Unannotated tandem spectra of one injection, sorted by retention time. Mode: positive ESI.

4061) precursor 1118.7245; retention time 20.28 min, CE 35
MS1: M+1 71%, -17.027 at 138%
over 20%: [802.4413 1074.9703]

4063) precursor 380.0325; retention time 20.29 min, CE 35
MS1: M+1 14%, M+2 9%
over 20%: [311.9590]

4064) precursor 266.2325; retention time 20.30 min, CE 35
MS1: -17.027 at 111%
over 20%: [201.9931 238.0341]
5 to 20%: [166.1001 167.0501 173.9196 249.1877]
up to 5%: [119.1036 138.0658 195.0742 203.1603 230.0030 243.8442 245.7870 248.0993 251.0591]

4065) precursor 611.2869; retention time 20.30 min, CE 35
over 20%: [303.1077 397.2255 398.2452 399.3273 449.2072 450.2208 579.2428]
5 to 20%: [195.1449 196.1600 237.2512 365.2393 366.2534 367.3179 368.2947 369.1747 370.1159 436.2465 437.1968 438.2053 448.1682 464.9325 593.3049]

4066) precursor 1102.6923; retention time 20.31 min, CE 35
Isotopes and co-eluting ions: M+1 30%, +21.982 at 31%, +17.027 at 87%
over 20%: [648.3116 665.2116 666.2959 1044.3914 1084.4733]
5 to 20%: [339.1102 391.2573 485.3320 486.2459 487.2249 607.3895 647.3265 892.5265 893.5603 971.4186 989.4358]
up to 5%: [392.2946 504.2932 598.2371 608.3694 633.1343 746.2686]

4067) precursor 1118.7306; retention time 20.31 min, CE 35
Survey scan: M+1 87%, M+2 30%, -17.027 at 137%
over 20%: [1028.4779 1085.9750]

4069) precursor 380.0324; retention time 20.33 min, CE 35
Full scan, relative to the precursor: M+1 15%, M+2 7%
over 20%: [311.9052]

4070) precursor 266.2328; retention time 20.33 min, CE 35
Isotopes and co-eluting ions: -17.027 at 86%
over 20%: [202.0297 237.9653 249.0473]
5 to 20%: [166.0961 174.0582]
up to 5%: [119.0674 183.0422 221.2643 222.2142 223.1252 225.1460 235.0412 239.0726]

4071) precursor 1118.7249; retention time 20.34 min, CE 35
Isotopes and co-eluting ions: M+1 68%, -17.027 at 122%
over 20%: [392.9645 813.6150 1100.6907]

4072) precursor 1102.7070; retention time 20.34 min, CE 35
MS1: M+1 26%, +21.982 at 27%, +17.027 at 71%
over 20%: [486.2307 648.3773 665.2477 666.3695 1044.5509 1084.5872]
5 to 20%: [339.2173 391.1915 485.3174 487.2695 607.2926 608.3125 647.2874 892.2764 893.2668 971.3571 989.5197 1043.7965]
up to 5%: [324.3011 746.9075 1074.6259 1085.2161]

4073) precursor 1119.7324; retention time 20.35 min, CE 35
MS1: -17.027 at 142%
over 20%: [1022.4194 1101.5803]

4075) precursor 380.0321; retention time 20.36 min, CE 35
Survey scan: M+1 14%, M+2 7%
over 20%: [311.9379]

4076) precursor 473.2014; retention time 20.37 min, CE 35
over 20%: [207.1231 248.8596 436.8453 454.2344 454.9805]
5 to 20%: [149.1269 178.8853 225.0986 231.0361 341.7479 429.0159 453.3835 456.0035]
up to 5%: [160.9402 165.0645 171.1126 174.0695 227.0390 333.0901 388.1491 402.1758 427.4627]

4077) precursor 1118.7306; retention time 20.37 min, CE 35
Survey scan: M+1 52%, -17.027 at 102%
over 20%: [644.2393 648.0037]

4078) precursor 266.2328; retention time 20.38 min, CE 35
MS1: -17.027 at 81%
over 20%: [202.0326 238.0267]
5 to 20%: [165.9879 174.0265 223.0285]
up to 5%: [167.0889 235.2281 249.0902 251.1277]

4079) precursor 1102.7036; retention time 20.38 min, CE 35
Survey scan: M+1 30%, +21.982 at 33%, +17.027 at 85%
over 20%: [486.1814 648.2994 665.2455 666.2531 1084.5120]
5 to 20%: [485.2280 607.3120 647.2397 892.2952 893.4004 971.3434 1043.8806 1044.4830]
up to 5%: [339.3263 340.2445 487.2660 515.3087 599.3901 745.2980 746.2433 834.3340 989.1417]

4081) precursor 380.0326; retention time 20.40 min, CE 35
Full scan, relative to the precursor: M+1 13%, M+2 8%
over 20%: [311.9688]

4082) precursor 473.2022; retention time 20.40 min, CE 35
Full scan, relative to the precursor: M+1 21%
over 20%: [207.1625 454.2231 455.0764]
5 to 20%: [149.1125 189.1873 224.7890 231.1684 248.9840 342.2715 436.7823]
up to 5%: [227.2363 353.7483 359.2448 411.8932 426.9991 429.4440 443.2668 456.1331]

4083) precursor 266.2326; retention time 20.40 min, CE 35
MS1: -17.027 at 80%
over 20%: [202.0079 238.0144]
5 to 20%: [165.9953 167.1864 174.0303 203.1203]
up to 5%: [221.0403 238.9841 247.9934 249.0726 250.9872 257.7528]

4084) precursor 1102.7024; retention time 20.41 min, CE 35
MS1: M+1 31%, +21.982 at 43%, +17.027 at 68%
over 20%: [648.3338 665.2499 666.3197 1044.3700 1084.5541]
5 to 20%: [339.2491 485.3371 486.2943 607.3699 608.3535 647.2482 892.2585 893.2771 971.6488 989.3749]
up to 5%: [357.1750 391.2451 487.2924 505.4276 713.4402 875.6229 891.2330]

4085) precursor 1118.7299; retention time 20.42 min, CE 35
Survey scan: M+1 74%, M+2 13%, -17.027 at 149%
over 20%: [429.9014 795.0943 851.5387 938.3182 1100.6836]

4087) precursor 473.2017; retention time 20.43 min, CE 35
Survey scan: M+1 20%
over 20%: [207.0949 436.8565 454.1269 455.0941]
5 to 20%: [149.1398 189.2206 249.0601]
up to 5%: [230.9417 245.2029 247.3014 324.0449 413.2930 426.9221 429.4017 464.1420]

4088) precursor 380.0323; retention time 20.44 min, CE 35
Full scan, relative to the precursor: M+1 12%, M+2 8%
over 20%: [311.9759]

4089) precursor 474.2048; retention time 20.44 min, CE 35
over 20%: [207.0567 208.1009 395.2005 414.3717 455.7966]
5 to 20%: [161.0326 214.0288 230.9551 250.0839 286.2913 297.1320 309.1206 341.9209 343.0891 345.3201 374.7344 387.2797 411.9710 429.4588 437.1634 438.1170 440.9018]

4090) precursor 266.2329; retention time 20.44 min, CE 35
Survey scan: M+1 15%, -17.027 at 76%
over 20%: [202.0509 238.0365 249.2950]
5 to 20%: [166.1227 167.0938 173.9829 222.9466 239.0109]
up to 5%: [119.0846 138.0884 194.9821 203.2060 251.1548]

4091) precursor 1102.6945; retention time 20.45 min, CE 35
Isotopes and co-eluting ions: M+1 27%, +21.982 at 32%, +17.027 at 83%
over 20%: [648.2679 665.2236 666.3349 1084.5453]
5 to 20%: [339.3000 485.1922 486.2196 487.3052 514.2896 607.2657 608.2928 647.1676 835.2327 876.5094 892.5394 989.5829 1043.5339 1044.3718]
up to 5%: [598.1847 633.2144 779.3593 874.3573]

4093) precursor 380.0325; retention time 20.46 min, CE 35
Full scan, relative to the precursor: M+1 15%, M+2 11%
over 20%: [311.9163]

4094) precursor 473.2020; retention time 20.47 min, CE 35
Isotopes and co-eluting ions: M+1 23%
over 20%: [207.1299 436.9662]
5 to 20%: [147.1599 149.1095 189.1258 224.9921 230.9937 248.9537 427.1608 455.4416]
up to 5%: [245.2660 324.0291 357.3655 393.1504 429.1464 457.1574 464.4324]

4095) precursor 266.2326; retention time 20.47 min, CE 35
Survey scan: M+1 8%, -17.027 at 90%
over 20%: [201.9722 237.9775]
5 to 20%: [166.0327 167.0731 173.8933 249.1965]
up to 5%: [202.9413 223.1149 225.1242 248.1628]

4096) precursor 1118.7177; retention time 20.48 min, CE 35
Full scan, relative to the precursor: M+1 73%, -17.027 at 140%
over 20%: [485.0560 733.5769 993.3209 1030.3564 1060.4546 1100.6528]

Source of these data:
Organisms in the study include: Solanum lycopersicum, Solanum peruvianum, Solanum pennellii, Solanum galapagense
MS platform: LTQ-FT (Thermo Fisher Scientific)
Sample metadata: tissue: fruit; organism: Solanum lycopersicum; cultivar: Furikoma
Dataset: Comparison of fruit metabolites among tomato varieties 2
